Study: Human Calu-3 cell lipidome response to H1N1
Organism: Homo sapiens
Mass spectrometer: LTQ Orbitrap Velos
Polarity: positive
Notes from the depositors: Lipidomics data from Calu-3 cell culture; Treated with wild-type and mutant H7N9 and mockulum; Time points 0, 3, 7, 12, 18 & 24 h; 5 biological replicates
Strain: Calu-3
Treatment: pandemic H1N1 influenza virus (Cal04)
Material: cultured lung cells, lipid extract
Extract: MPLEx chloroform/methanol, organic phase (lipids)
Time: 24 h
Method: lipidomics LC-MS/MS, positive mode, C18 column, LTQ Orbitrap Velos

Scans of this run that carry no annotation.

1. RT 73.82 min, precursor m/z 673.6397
```text
95.0842:26.37
97.0999:100.00
109.0997:19.54
111.1153:51.56
121.0994:8.85
123.1152:9.47
125.1306:12.10
135.1148:9.81
265.2486:5.71
673.6382:8.70
```

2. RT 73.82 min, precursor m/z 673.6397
```text
163.1091:4.35
219.1870:6.45
233.2592:6.02
247.2741:4.77
323.3969:5.87
335.4089:4.31
363.4493:5.98
373.3906:52.73
391.4301:100.00
655.6215:8.03
```

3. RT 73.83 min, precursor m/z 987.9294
```text
576.4463:22.12
604.5944:52.93
660.6049:13.32
686.8520:13.77
687.7216:31.62
688.7548:100.00
714.4808:21.03
952.9442:14.50
969.9939:13.26
971.0127:82.91
```

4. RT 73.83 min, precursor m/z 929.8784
```text
95.0843:46.36
97.0999:100.00
109.0997:29.88
111.1153:59.33
121.0995:19.82
123.1151:20.72
135.1147:22.17
247.2383:18.58
257.2437:70.56
265.2485:19.35
```

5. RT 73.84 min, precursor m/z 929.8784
```text
321.3759:3.08
563.6747:10.91
577.6707:14.15
619.7551:7.13
645.8347:4.55
647.6631:48.05
661.6982:5.35
673.6713:100.00
674.4388:4.34
911.9844:3.56
```

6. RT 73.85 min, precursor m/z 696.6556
```text
133.0841:28.23
152.9948:19.70
187.2260:18.09
232.1404:18.43
301.2059:22.05
311.2898:100.00
328.2975:18.69
486.3781:19.57
513.8058:19.41
652.5250:18.25
```

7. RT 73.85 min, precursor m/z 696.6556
```text
311.3284:63.02
384.3424:18.22
392.4601:17.93
514.4418:24.67
527.2625:26.68
653.7606:18.26
655.3816:24.41
662.6361:26.17
678.5746:79.22
679.5478:100.00
```

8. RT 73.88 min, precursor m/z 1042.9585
```text
95.0843:35.06
97.0998:24.52
109.0997:34.50
265.2489:23.51
603.5240:19.21
631.5558:76.81
659.5856:48.63
687.6169:32.57
715.6498:71.00
743.6796:100.00
```

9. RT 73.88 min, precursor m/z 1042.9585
```text
603.5289:20.62
631.6128:84.91
659.6916:53.37
687.7156:23.45
715.8043:95.31
741.9393:10.93
743.7299:100.00
1008.0605:11.00
1024.6853:18.42
1026.0054:64.45
```

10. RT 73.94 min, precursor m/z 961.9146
```text
578.5604:17.05
661.7998:15.24
669.6271:8.60
673.9707:10.95
922.1011:13.64
924.2090:16.86
926.5778:9.19
944.1053:20.41
945.0140:9.86
961.9178:100.00
```

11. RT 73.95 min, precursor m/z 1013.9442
```text
424.9717:5.93
601.3875:7.07
714.7792:24.35
758.3080:6.64
953.7715:11.65
984.0317:9.78
995.3284:28.47
996.2557:23.97
997.1543:6.13
1013.9303:100.00
```

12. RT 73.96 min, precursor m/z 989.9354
```text
320.2440:55.21
563.5740:51.26
577.7560:100.00
605.0581:72.17
631.6092:85.24
662.7706:65.04
729.5908:59.44
962.9580:71.68
971.1226:46.71
972.2098:57.19
```

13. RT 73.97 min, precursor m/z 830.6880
```text
184.0475:100.00
592.5734:2.50
689.8063:6.43
810.1624:2.12
812.7219:3.63
813.5544:4.64
```

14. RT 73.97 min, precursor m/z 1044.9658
```text
95.0843:53.12
97.1000:32.67
109.0998:31.03
632.5597:52.69
633.5642:33.37
660.5878:29.91
716.6519:36.94
717.6569:45.83
744.6839:59.72
745.6857:100.00
```

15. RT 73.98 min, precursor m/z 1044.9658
```text
604.7901:31.45
632.7066:46.58
633.6819:45.26
661.7227:32.18
716.8577:50.15
717.7150:59.28
743.8147:31.25
744.8168:66.80
745.7368:83.64
1028.1041:100.00
```

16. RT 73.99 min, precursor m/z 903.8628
```text
95.0844:31.67
97.0999:41.85
109.0998:16.05
111.1151:26.66
184.0707:36.23
257.2437:91.80
265.2489:13.40
285.2751:15.10
603.5250:55.18
604.5291:100.00
```

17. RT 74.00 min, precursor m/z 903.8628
```text
549.4955:8.46
551.5104:16.19
552.9063:10.81
620.0057:12.71
621.7586:16.71
633.8216:10.84
647.7306:100.00
675.7390:13.43
886.4948:14.11
903.8643:68.42
```

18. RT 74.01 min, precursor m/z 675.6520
```text
95.0842:33.42
97.0998:100.00
98.1031:17.30
109.0997:24.80
111.1152:48.34
112.1184:9.45
121.0992:12.03
123.1150:12.94
125.1306:10.30
675.6533:23.46
```

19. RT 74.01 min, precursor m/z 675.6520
```text
225.1963:19.88
239.2776:16.52
253.2246:16.73
289.3082:22.39
307.3224:40.75
323.2925:18.55
374.4002:60.24
391.4592:100.00
409.4442:24.32
657.8261:39.17
```

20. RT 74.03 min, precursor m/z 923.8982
```text
593.7557:20.14
622.8311:25.19
624.4684:44.47
648.5899:21.73
649.6821:100.00
650.6949:54.24
651.6425:19.71
905.8130:58.34
906.9059:74.90
907.7472:21.01
```

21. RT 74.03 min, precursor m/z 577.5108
```text
95.0843:78.22
97.0999:38.50
109.0997:55.03
111.1152:16.76
121.0994:29.59
123.1151:27.91
135.1148:33.15
239.2332:16.41
265.2484:22.69
577.5095:100.00
```

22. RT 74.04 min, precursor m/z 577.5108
```text
135.0756:10.69
239.2350:44.61
247.1695:10.63
248.2922:6.40
265.2660:100.00
266.2602:8.20
313.3274:10.45
321.3070:17.24
341.3295:6.21
503.4426:9.10
```

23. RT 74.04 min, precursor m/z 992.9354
```text
95.0843:100.00
97.0999:50.34
109.0997:68.99
111.1152:27.08
123.1150:34.74
314.8981:31.32
316.8993:32.25
398.9888:55.03
399.9904:27.12
400.9904:44.17
```

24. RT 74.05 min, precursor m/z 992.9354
```text
577.6028:35.91
578.5938:87.45
579.5963:59.33
606.6504:47.36
607.6310:45.51
691.7452:83.69
692.7306:98.83
693.7174:100.00
718.7449:64.55
719.7246:76.95
```

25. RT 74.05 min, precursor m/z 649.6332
```text
95.0842:58.89
97.0999:100.00
98.1031:31.03
99.1154:17.43
109.0998:53.56
111.1153:50.63
112.1191:16.19
123.1150:22.84
239.2312:13.23
649.6356:73.14
```

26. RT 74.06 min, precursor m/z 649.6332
```text
155.1646:44.58
197.1879:40.61
225.1296:55.64
253.2393:41.91
281.1955:95.24
337.2869:35.96
375.4535:92.50
376.4564:37.76
393.4132:100.00
631.5783:37.30
```

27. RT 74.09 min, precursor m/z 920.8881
```text
447.4352:54.67
657.7758:36.95
692.6050:27.91
808.8682:32.30
835.8540:27.65
882.1005:29.77
885.5846:31.16
888.7949:31.88
902.5697:59.86
903.7587:100.00
```

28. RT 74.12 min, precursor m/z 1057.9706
```text
631.5568:21.69
645.8020:28.82
674.6835:15.12
688.8904:28.88
729.8887:12.44
758.7064:20.48
771.7367:14.41
784.9323:13.39
805.5541:16.83
1040.9354:100.00
```

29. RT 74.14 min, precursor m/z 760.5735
```text
183.9768:100.00
281.0598:2.26
505.2477:2.44
547.3737:3.26
619.6865:3.58
741.8240:2.06
742.6703:4.99
743.6270:4.66
```

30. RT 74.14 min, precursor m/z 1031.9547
```text
95.0843:83.94
97.0999:51.20
109.0997:76.35
121.0995:33.33
123.1151:41.85
620.5593:42.27
730.6653:30.72
731.6794:43.98
732.6847:100.00
758.7015:36.94
```
